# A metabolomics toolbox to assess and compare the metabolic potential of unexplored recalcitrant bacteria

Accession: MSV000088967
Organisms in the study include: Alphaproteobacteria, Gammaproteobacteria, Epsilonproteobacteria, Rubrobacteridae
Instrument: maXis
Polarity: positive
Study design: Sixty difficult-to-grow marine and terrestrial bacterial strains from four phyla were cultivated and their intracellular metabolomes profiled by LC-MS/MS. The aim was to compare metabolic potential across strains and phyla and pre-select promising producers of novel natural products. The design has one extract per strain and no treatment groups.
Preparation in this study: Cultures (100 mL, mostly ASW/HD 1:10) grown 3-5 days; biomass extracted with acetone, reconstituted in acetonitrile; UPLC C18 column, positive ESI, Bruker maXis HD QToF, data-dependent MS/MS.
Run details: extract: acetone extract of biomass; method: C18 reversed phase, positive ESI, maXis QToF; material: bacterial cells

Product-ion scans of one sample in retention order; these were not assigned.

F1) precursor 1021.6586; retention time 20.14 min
(199.132,18)
(765.419,15)
(833.554,9)
(1019.645,9)
(1021.658,999)

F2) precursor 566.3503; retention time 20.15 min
(90.976,14)
(226.951,38)
(283.262,29)
(309.278,15)
(566.351,999)

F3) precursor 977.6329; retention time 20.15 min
(199.133,12)
(721.393,8)
(975.619,9)
(977.634,999)

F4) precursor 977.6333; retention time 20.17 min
(199.132,10)
(307.261,8)
(721.395,8)
(975.625,9)
(977.634,999)

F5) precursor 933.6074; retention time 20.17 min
(199.132,9)
(931.595,13)
(933.609,999)

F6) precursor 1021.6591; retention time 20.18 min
(199.133,28)
(307.263,18)
(1021.661,999)

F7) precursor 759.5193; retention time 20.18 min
(283.263,15)
(757.506,26)
(759.521,999)

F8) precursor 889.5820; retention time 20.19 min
(887.567,7)
(889.581,999)

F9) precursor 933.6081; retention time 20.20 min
(199.132,17)
(307.263,12)
(677.373,9)
(931.593,11)
(933.609,999)

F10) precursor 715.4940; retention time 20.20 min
(420.214,169)
(421.218,31)
(713.430,25)
(713.477,21)
(713.936,20)
(715.493,999)

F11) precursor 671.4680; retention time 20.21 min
(81.070,18)
(138.021,298)
(156.032,725)
(157.035,26)
(376.250,373)
(377.253,75)
(394.261,226)
(395.264,50)
(434.292,112)
(435.296,29)
(669.408,108)
(669.909,101)
(671.467,999)

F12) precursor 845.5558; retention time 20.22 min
(182.057,18)
(240.099,11)
(603.532,8)
(604.535,11)
(845.556,999)
